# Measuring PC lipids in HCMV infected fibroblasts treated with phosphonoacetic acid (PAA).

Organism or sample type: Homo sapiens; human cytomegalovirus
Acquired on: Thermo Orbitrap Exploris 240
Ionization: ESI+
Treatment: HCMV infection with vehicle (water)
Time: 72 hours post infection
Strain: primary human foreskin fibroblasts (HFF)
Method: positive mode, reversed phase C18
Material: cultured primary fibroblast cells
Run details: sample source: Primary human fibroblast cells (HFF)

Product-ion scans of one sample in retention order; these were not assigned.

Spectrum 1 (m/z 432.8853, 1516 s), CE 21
[62.885,159], [67.038,160], [98.984,212], [203.085,999], [353.081,157]

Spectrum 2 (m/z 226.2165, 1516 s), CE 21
[76.009,86], [90.077,103], [91.051,90], [126.159,78], [154.159,213], [172.830,81], [181.099,98], [195.113,107], [203.085,525], [226.217,999]

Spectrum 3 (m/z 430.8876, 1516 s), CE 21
[73.903,177], [98.984,173], [143.827,168], [158.964,367], [203.085,999], [219.222,176], [316.157,177], [430.886,316]

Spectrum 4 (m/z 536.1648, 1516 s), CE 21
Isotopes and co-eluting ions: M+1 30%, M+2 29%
[178.952,254], [185.230,282], [188.852,266], [250.025,245], [281.051,389], [283.718,257], [299.062,629], [313.384,260], [536.166,999]

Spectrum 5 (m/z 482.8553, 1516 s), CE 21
[56.992,832], [58.996,923], [70.927,808], [127.018,999], [255.256,778], [269.208,804], [333.652,867], [346.886,874]

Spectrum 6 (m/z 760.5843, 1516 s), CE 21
[149.045,430], [202.077,999], [221.085,392], [266.298,263], [281.051,473], [299.062,738], [300.062,469], [301.060,658], [341.018,301], [356.072,305], [357.067,354], [359.028,265], [360.029,289], [417.035,446], [431.085,392], [505.106,301], [561.073,256], [760.578,324]

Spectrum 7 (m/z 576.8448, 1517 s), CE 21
[74.057,170], [80.966,172], [102.938,186], [202.078,999], [298.227,174], [398.658,182]

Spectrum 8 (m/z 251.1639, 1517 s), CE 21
[130.983,171], [202.078,853], [223.076,253], [251.164,999]

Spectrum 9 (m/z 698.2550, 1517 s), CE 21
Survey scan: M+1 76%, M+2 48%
[93.105,146], [202.077,999], [221.085,310], [225.043,285], [239.095,363], [295.103,520], [369.123,574], [451.537,162], [698.254,992]

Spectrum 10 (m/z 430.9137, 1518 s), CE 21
[74.977,248], [91.072,231], [158.964,646], [202.078,999], [300.250,238], [361.027,322]

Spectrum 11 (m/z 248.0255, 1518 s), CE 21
[68.886,163], [202.078,860], [203.085,274], [204.228,168], [248.025,999]

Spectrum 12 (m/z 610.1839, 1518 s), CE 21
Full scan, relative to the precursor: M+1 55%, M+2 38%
[202.078,465], [203.084,71], [221.085,136], [281.051,75], [285.010,86], [355.070,670], [610.183,999]

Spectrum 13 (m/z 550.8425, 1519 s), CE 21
[80.948,154], [104.869,139], [104.983,159], [169.142,152], [202.077,999], [203.085,232], [272.235,139], [281.912,149], [331.983,179], [510.433,143]

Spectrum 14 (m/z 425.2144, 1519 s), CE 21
[56.946,207], [60.897,176], [62.958,192], [64.977,248], [154.856,183], [158.964,844], [202.077,999], [288.922,296], [303.906,180], [375.350,214], [399.725,180], [425.214,693]

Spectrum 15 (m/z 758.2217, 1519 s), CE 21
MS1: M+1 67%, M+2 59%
[80.014,28], [80.017,30], [149.045,53], [167.055,45], [221.085,40], [225.043,50], [239.095,61], [281.052,110], [285.009,29], [299.061,302], [341.018,45], [355.069,131], [359.028,135], [373.081,27], [415.037,148], [429.088,92], [503.107,100], [758.221,999]

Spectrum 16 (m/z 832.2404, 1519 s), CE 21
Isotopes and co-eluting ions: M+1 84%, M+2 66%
[98.901,62], [118.869,61], [203.085,396], [221.084,181], [225.042,74], [239.096,110], [266.085,64], [281.051,139], [299.062,172], [355.070,654], [359.029,71], [415.038,96], [516.393,60], [832.239,999]

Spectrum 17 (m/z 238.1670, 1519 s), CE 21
[51.001,55], [100.112,64], [131.086,143], [132.089,127], [142.041,70], [182.081,73], [238.167,999]

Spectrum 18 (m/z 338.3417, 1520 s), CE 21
[54.767,114], [67.021,112], [80.178,135], [85.441,111], [98.456,115], [145.286,139], [150.354,117], [166.220,145], [191.753,119], [203.086,999], [338.342,764]

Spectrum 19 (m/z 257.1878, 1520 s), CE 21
[225.099,115], [257.188,999]

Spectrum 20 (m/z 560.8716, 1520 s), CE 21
[63.089,795], [71.979,910], [74.034,846], [158.965,999], [540.502,846], [547.373,834]

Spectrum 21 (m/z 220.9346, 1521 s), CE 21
[90.977,313], [108.071,104], [127.107,107], [146.829,107], [203.085,999], [220.935,157]

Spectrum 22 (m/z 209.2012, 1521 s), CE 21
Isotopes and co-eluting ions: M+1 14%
[111.057,21], [184.197,19], [203.085,148], [209.201,999]

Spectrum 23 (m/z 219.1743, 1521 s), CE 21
[61.893,49], [219.174,999]

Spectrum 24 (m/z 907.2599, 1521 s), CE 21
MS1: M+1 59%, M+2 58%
[242.969,798], [247.020,878], [300.346,867], [306.257,882], [404.116,822], [425.861,920], [438.166,999], [480.397,902], [589.565,975]

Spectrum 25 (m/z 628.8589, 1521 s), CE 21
[84.962,242], [106.989,195], [155.954,219], [158.041,204], [158.964,330], [164.858,195], [203.086,999], [356.770,224]

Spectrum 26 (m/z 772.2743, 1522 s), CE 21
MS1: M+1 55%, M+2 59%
[106.043,476], [109.040,541], [198.780,473], [287.869,472], [296.309,435], [479.991,527], [653.873,473], [673.481,464], [698.169,470], [704.901,451], [772.274,999]

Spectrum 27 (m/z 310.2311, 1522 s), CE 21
[95.109,194], [125.107,374], [180.052,180], [207.186,575], [257.251,175], [310.231,999]

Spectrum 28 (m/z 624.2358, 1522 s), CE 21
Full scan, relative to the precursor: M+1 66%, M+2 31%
[100.092,197], [128.826,249], [203.086,999], [221.084,269], [239.095,480], [287.299,230], [295.104,406], [369.122,337], [370.654,222], [624.236,588]

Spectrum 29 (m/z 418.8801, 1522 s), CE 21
[90.977,803], [103.021,999], [119.333,802], [142.265,967], [144.310,838], [197.094,940], [393.627,882]

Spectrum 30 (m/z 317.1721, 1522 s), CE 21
[70.031,144], [102.128,528], [203.085,999], [317.173,645]
